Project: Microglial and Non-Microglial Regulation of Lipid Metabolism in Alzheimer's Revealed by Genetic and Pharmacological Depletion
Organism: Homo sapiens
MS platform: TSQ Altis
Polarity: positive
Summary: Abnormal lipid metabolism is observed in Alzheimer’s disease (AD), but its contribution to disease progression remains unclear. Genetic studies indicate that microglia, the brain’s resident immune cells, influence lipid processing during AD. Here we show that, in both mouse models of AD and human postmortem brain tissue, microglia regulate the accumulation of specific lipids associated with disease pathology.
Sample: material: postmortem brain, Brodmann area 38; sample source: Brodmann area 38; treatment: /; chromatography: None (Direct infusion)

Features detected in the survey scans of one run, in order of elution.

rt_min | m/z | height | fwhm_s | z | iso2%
0.07 | 478.0 | 3.8e4 | 8 | - | -
0.16 | 439.6 | 4.8e4 | 6 | - | -
0.19 | 446.8 | 5.1e4 | 4 | - | -
0.24 | 382.0 | 5.5e4 | 6 | - | -
0.25 | 492.9 | 4.0e4 | 6 | - | -
0.29 | 385.9 | 4.5e4 | 9 | - | -
0.29 | 407.6 | 4.2e4 | 2 | - | -
0.31 | 528.7 | 6.0e4 | 6 | - | -
0.31 | 468.8 | 5.6e4 | 6 | - | -
0.31 | 411.4 | 5.5e4 | 4 | - | -
0.31 | 533.8 | 5.1e4 | 6 | - | -
0.32 | 464.7 | 3.4e4 | 5 | - | -
0.36 | 358.4 | 3.9e4 | 5 | - | -
0.37 | 408.2 | 6.1e4 | 7 | - | -
0.37 | 515.5 | 5.5e4 | 5 | - | -
0.37 | 488.9 | 4.6e4 | 6 | - | -
0.40 | 323.9 | 1.5e4 | 8 | - | -
0.41 | 414.7 | 5.6e4 | 4 | - | -
0.41 | 451.5 | 5.5e4 | 6 | - | -
0.41 | 487.5 | 5.4e4 | 7 | - | -
0.41 | 401.5 | 1.9e4 | 4 | - | -
0.43 | 413.9 | 4.1e4 | 11 | - | -
0.44 | 471.7 | 2.5e4 | 6 | - | -
0.45 | 421.0 | 5.6e4 | 6 | - | -
0.47 | 498.8 | 4.7e4 | 9 | - | -
0.47 | 424.0 | 2.0e4 | 9 | - | -
0.48 | 428.4 | 6.2e4 | 5 | - | -
0.52 | 416.9 | 3.2e4 | 6 | - | -
0.53 | 509.0 | 3.9e4 | 5 | - | -
0.55 | 465.4 | 3.1e4 | 7 | - | -
0.55 | 466.5 | 3.1e4 | 8 | - | -
0.57 | 492.9 | 5.8e4 | 5 | - | -
0.57 | 490.8 | 5.3e4 | 6 | - | -
0.57 | 415.7 | 4.4e4 | 8 | - | -
0.57 | 546.9 | 3.5e4 | 6 | - | -
0.57 | 442.8 | 2.2e4 | 5 | - | -
0.57 | 463.8 | 2.1e4 | 2 | - | -
0.60 | 521.9 | 5.2e4 | 10 | - | -
0.63 | 568.8 | 6.2e4 | 4 | - | -
0.63 | 523.0 | 5.1e4 | 7 | - | -
0.63 | 425.5 | 1.9e4 | 7 | - | -
0.67 | 476.3 | 5.4e4 | 4 | - | -
0.67 | 526.0 | 4.5e4 | 10 | - | -
0.67 | 401.5 | 4.3e4 | 9 | - | -
0.67 | 478.9 | 4.2e4 | 2 | - | -
0.69 | 256.1 | 5.8e4 | 4 | - | -
0.69 | 484.8 | 4.6e4 | 6 | - | -
0.69 | 468.2 | 4.6e4 | 4 | - | -
0.69 | 484.1 | 3.4e4 | 15 | - | -
0.69 | 439.8 | 1.6e4 | 6 | - | -
0.71 | 464.9 | 4.1e4 | 10 | - | -
0.71 | 392.4 | 4.1e4 | 6 | - | -
0.71 | 424.6 | 4.0e4 | 3 | - | -
0.71 | 384.0 | 4.0e4 | 8 | - | -
0.71 | 514.1 | 3.0e4 | 6 | - | -
0.71 | 316.1 | 2.4e4 | 4 | - | -
0.71 | 432.8 | 1.3e4 | 7 | - | -
0.72 | 480.3 | 3.4e4 | 13 | - | -
0.73 | 524.4 | 5.2e4 | 10 | - | -
0.73 | 540.0 | 3.7e4 | 16 | - | -
0.73 | 410.7 | 2.8e4 | 3 | - | -
0.73 | 466.6 | 1.3e4 | 6 | - | -
0.75 | 408.8 | 4.8e4 | 6 | 1 | -
0.75 | 451.0 | 4.2e4 | 2 | - | -
0.75 | 414.7 | 2.5e4 | 4 | - | -
0.76 | 412.3 | 6.2e4 | 3 | - | -
0.76 | 414.0 | 5.3e4 | 6 | - | -
0.76 | 398.2 | 3.4e4 | 9 | - | -
0.76 | 426.8 | 2.0e4 | 6 | - | -
0.78 | 554.6 | 5.4e4 | 4 | - | -
0.80 | 292.1 | 4.6e4 | 4 | - | -
0.80 | 526.9 | 3.8e4 | 10 | - | -
0.80 | 425.8 | 3.7e4 | 4 | - | -
0.80 | 493.8 | 3.4e4 | 6 | - | -
0.80 | 472.0 | 3.4e4 | 6 | - | -
0.80 | 424.9 | 3.2e4 | 8 | - | -
0.80 | 490.4 | 2.5e4 | 6 | - | -
0.82 | 564.9 | 6.4e4 | 6 | - | -
0.82 | 513.0 | 6.3e4 | 4 | - | -
0.82 | 513.6 | 3.9e4 | 6 | - | -
0.82 | 503.0 | 3.8e4 | 8 | - | -
0.82 | 441.9 | 2.6e4 | 7 | - | -
0.82 | 438.8 | 2.2e4 | 5 | - | -
0.82 | 444.5 | 1.6e4 | 5 | - | -
0.83 | 464.0 | 3.9e4 | 7 | - | -
0.83 | 489.1 | 3.8e4 | 13 | - | -
0.83 | 510.9 | 3.5e4 | 6 | - | -
0.83 | 424.2 | 2.7e4 | 12 | - | -
0.83 | 410.4 | 2.7e4 | 9 | - | -
0.83 | 370.7 | 2.2e4 | 5 | - | -
0.84 | 458.8 | 1.9e4 | 7 | - | -
0.86 | 463.5 | 3.5e4 | 6 | - | -
0.86 | 381.7 | 1.6e4 | 5 | - | -
0.86 | 418.8 | 1.2e4 | 6 | - | -
0.88 | 431.7 | 1.4e4 | 4 | - | -
0.88 | 495.6 | 1.4e4 | 5 | - | -
0.90 | 398.8 | 2.3e4 | 6 | - | -
0.90 | 452.5 | 2.2e4 | 10 | - | -
0.90 | 460.5 | 1.3e4 | 3 | - | -
0.91 | 415.7 | 3.8e4 | 8 | - | -
0.91 | 393.7 | 3.7e4 | 10 | - | -
0.91 | 440.7 | 3.0e4 | 4 | - | -
0.91 | 510.0 | 2.0e4 | 5 | - | -
0.91 | 260.2 | 1.0e4 | 5 | - | -
0.92 | 496.6 | 3.4e4 | 4 | - | -
0.92 | 481.8 | 1.4e4 | 5 | - | -
0.92 | 342.1 | 1.3e4 | 7 | - | -
